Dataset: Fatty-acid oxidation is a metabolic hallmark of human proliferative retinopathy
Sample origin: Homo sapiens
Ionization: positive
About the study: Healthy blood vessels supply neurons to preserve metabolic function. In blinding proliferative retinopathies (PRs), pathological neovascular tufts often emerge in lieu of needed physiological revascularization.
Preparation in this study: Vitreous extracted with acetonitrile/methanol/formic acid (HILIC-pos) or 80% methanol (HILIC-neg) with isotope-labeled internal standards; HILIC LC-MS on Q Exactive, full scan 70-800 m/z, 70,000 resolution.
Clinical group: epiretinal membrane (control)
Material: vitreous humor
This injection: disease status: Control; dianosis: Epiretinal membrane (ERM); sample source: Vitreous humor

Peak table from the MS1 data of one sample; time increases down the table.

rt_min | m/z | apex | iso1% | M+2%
3.43 | 142.025 | 1.2e5 | - | -
3.43 | 217.142 | 5.9e4 | - | -
3.44 | 111.020 | 3.9e5 | - | -
3.46 | 141.983 | 8.4e4 | - | -
3.46 | 229.191 | 7.5e4 | - | -
3.48 | 123.080 | 1.8e5 | - | -
3.48 | 99.512 | 1.3e5 | - | -
3.50 | 85.076 | 3.2e5 | - | -
3.52 | 217.107 | 4.9e5 | - | -
3.52 | 184.986 | 4.4e5 | - | -
3.52 | 238.107 | 7.7e4 | - | -
3.52 | 130.065 | 5.8e4 | - | -
3.53 | 86.060 | 2.1e5 | - | -
3.53 | 123.080 | 1.0e5 | - | -
3.53 | 144.066 | 7.1e4 | - | -
3.53 | 475.298 | 6.3e4 | 29 | -
3.54 | 139.988 | 2.4e5 | - | -
3.54 | 146.081 | 6.2e4 | - | -
3.55 | 143.959 | 1.1e5 | - | -
3.55 | 214.084 | 8.1e4 | - | -
3.55 | 208.064 | 5.3e4 | - | -
3.56 | 268.154 | 6.1e4 | - | -
3.56 | 145.955 | 4.7e4 | - | -
3.56 | 82.053 | 3.2e5 | - | -
3.56 | 186.981 | 1.7e5 | - | -
3.56 | 126.137 | 5.1e4 | - | -
3.57 | 313.983 | 7.1e4 | - | -
3.57 | 226.012 | 5.4e4 | - | -
3.58 | 174.957 | 1.0e5 | - | -
3.58 | 254.102 | 5.4e4 | - | -
3.59 | 171.102 | 5.8e4 | - | -
3.59 | 159.051 | 5.4e4 | - | -
3.59 | 100.510 | 4.9e4 | - | -
3.63 | 272.061 | 6.9e4 | - | -
3.64 | 131.534 | 6.0e4 | - | -
3.64 | 116.045 | 4.6e4 | - | -
3.65 | 74.060 | 8.1e5 | 3 | -
3.67 | 201.160 | 5.9e4 | - | -
3.68 | 172.097 | 1.1e5 | - | -
3.69 | 363.253 | 1.7e5 | - | -
3.70 | 229.082 | 1.4e5 | - | -
3.70 | 211.072 | 7.9e4 | - | -
3.70 | 97.028 | 5.8e4 | - | -
3.70 | 266.104 | 7.2e4 | - | -
3.70 | 157.061 | 6.1e4 | - | -
3.71 | 247.093 | 6.1e5 | 10 | -
3.71 | 85.076 | 1.7e5 | - | -
3.72 | 214.095 | 8.9e4 | - | -
3.74 | 214.084 | 7.9e4 | - | -
3.75 | 133.050 | 1.2e5 | - | -
3.75 | 197.129 | 1.2e5 | - | -
3.75 | 346.122 | 1.1e5 | - | -
3.75 | 496.421 | 8.3e4 | - | -
3.76 | 482.405 | 1.4e5 | - | -
3.76 | 341.305 | 9.3e4 | - | -
3.76 | 115.039 | 7.7e4 | - | -
3.76 | 420.332 | 7.1e4 | - | -
3.76 | 359.316 | 5.5e4 | - | -
3.77 | 217.107 | 5.8e5 | - | -
3.77 | 399.251 | 2.4e5 | - | -
3.77 | 468.390 | 7.0e4 | - | -
3.79 | 153.041 | 2.2e5 | - | -
3.79 | 243.207 | 4.7e4 | - | -
3.80 | 223.027 | 2.4e5 | - | -
3.80 | 120.011 | 9.9e4 | - | -
3.80 | 198.058 | 5.5e4 | - | -
3.81 | 301.004 | 2.0e5 | - | -
3.81 | 214.085 | 7.0e4 | - | -
3.82 | 151.006 | 8.9e5 | 3 | 3
3.82 | 197.989 | 3.8e5 | - | -
3.82 | 228.983 | 1.0e5 | - | -
3.82 | 192.032 | 9.1e4 | - | -
3.82 | 245.983 | 7.1e4 | - | -
3.82 | 174.973 | 6.0e4 | - | -
3.82 | 166.098 | 4.8e4 | - | -
3.85 | 214.084 | 9.6e4 | - | -
3.85 | 129.066 | 7.6e4 | - | -
3.85 | 199.169 | 4.9e4 | - | -
3.86 | 200.988 | 3.0e5 | - | -
3.86 | 90.055 | 1.7e5 | - | -
3.86 | 132.066 | 8.0e4 | - | -
3.88 | 123.055 | 7.7e5 | - | -
3.88 | 540.447 | 9.3e4 | 34 | -
3.89 | 392.288 | 8.1e4 | - | -
3.89 | 171.102 | 5.7e4 | - | -
3.90 | 178.050 | 9.4e4 | - | -
3.91 | 124.059 | 4.9e4 | - | -
3.93 | 136.112 | 4.6e4 | - | -
3.94 | 526.432 | 1.5e5 | - | -
3.94 | 214.084 | 7.7e4 | - | -
3.94 | 169.097 | 6.3e4 | - | -
3.95 | 211.189 | 5.8e5 | - | -
3.97 | 199.108 | 5.4e4 | - | -
3.99 | 241.093 | 8.9e4 | - | -
4.00 | 89.060 | 6.4e5 | - | -
4.00 | 168.123 | 1.5e5 | - | -
4.00 | 527.435 | 4.8e4 | - | -
4.01 | 130.086 | 2.4e5 | - | -
4.01 | 173.079 | 2.3e5 | - | -
4.02 | 133.086 | 2.4e5 | - | -
4.02 | 288.950 | 1.6e5 | - | -
4.02 | 257.955 | 1.2e5 | - | -
4.02 | 185.129 | 1.1e5 | - | -
4.03 | 213.098 | 1.1e5 | - | -
4.03 | 323.987 | 9.5e4 | - | -
4.03 | 217.988 | 4.6e4 | - | -
4.04 | 341.998 | 4.2e5 | 14 | 13
4.04 | 125.090 | 7.4e4 | - | -
4.04 | 152.071 | 5.0e4 | - | -
4.04 | 260.955 | 8.9e4 | - | -
4.06 | 151.168 | 6.6e5 | - | -
4.06 | 512.416 | 6.9e4 | - | -
4.06 | 250.094 | 5.0e4 | - | -
4.06 | 127.075 | 4.6e4 | - | -
4.07 | 245.150 | 6.1e4 | - | -
4.07 | 210.183 | 5.7e4 | - | -
4.08 | 264.020 | 1.0e5 | - | -
4.08 | 214.084 | 9.2e4 | - | -
4.08 | 366.927 | 6.1e4 | - | -
4.10 | 123.092 | 6.4e5 | - | -
4.10 | 393.051 | 6.8e4 | - | -
4.11 | 206.139 | 8.2e4 | - | -
4.11 | 152.171 | 4.9e4 | - | -
4.11 | 570.458 | 1.5e5 | - | -
4.15 | 121.040 | 2.2e5 | - | -
4.15 | 115.050 | 6.3e4 | - | -
4.16 | 213.052 | 7.0e5 | 6 | -
4.16 | 127.075 | 5.2e4 | - | -
4.17 | 420.974 | 5.1e4 | - | -
4.18 | 118.086 | 2.8e5 | - | -
4.18 | 252.196 | 6.3e4 | - | -
4.20 | 227.066 | 1.5e5 | - | -
4.20 | 584.473 | 9.1e4 | 37 | -
4.20 | 285.047 | 8.9e4 | - | -
4.20 | 571.461 | 4.7e4 | - | -
4.20 | 270.218 | 4.6e4 | - | -
4.21 | 338.050 | 3.1e5 | - | -
4.21 | 191.045 | 2.2e5 | - | -
4.21 | 125.035 | 1.3e5 | - | -
4.21 | 259.093 | 9.1e4 | - | -
4.21 | 556.442 | 8.1e4 | - | -
4.21 | 713.067 | 6.7e4 | - | -
4.21 | 287.044 | 5.8e4 | - | -
4.21 | 497.060 | 5.5e4 | - | -
4.21 | 180.066 | 5.5e4 | - | -
4.21 | 229.155 | 5.2e4 | - | -
4.22 | 179.041 | 1.3e5 | - | -
4.22 | 342.044 | 1.2e5 | - | -
4.22 | 442.060 | 7.3e4 | - | -
4.22 | 169.031 | 5.9e4 | - | -
4.22 | 231.170 | 4.7e4 | - | -
4.23 | 267.059 | 4.2e5 | 12 | -
4.23 | 391.054 | 7.8e4 | - | -
4.23 | 283.050 | 7.2e4 | - | -
4.23 | 711.070 | 5.0e4 | - | -
4.24 | 336.053 | 1.8e5 | - | -
4.24 | 227.212 | 9.4e4 | - | -
4.24 | 167.045 | 7.8e4 | - | -
4.24 | 181.038 | 4.9e4 | - | -
4.25 | 340.047 | 2.4e5 | - | -
4.25 | 446.054 | 1.6e5 | - | -
4.25 | 177.044 | 1.5e5 | - | -
4.25 | 444.057 | 1.4e5 | - | -
4.25 | 655.316 | 8.3e4 | 39 | -
4.25 | 600.468 | 7.5e4 | 39 | -
4.26 | 286.076 | 1.5e5 | - | -
4.26 | 169.039 | 1.3e5 | - | -
4.26 | 373.233 | 7.5e4 | - | -
4.26 | 77.039 | 7.2e4 | - | -
4.26 | 615.487 | 5.2e4 | - | -
4.27 | 628.500 | 9.1e4 | - | -
4.28 | 201.123 | 7.7e4 | - | -
4.28 | 214.098 | 6.5e4 | - | -
4.28 | 169.042 | 4.8e4 | - | -
4.29 | 280.120 | 1.0e5 | - | -
4.30 | 614.484 | 1.3e5 | - | -
4.30 | 213.000 | 4.6e4 | - | -
4.31 | 210.062 | 3.6e5 | - | -
4.31 | 141.041 | 2.6e5 | - | -
4.31 | 170.033 | 2.4e5 | - | -
4.31 | 419.975 | 2.3e5 | - | -
4.31 | 214.084 | 1.6e5 | - | -
4.31 | 248.077 | 5.6e4 | - | -
4.31 | 298.097 | 5.2e4 | - | -
4.31 | 375.041 | 4.9e4 | - | -
4.31 | 297.064 | 4.6e4 | - | -
4.31 | 214.094 | 1.4e5 | - | -
4.31 | 77.039 | 6.6e4 | - | -
4.31 | 185.031 | 6.4e4 | - | -
4.32 | 392.068 | 1.4e5 | - | -
4.32 | 144.102 | 1.3e5 | - | -
4.32 | 184.047 | 1.3e5 | - | -
4.32 | 279.053 | 6.3e4 | - | -
4.32 | 314.090 | 5.9e4 | - | -
4.32 | 270.958 | 5.9e4 | - | -
4.32 | 170.970 | 5.7e4 | - | -
4.32 | 215.175 | 4.7e4 | - | -
4.33 | 154.061 | 4.4e5 | 6 | -
4.33 | 195.113 | 3.7e5 | 10 | -
4.33 | 112.051 | 1.2e5 | - | -
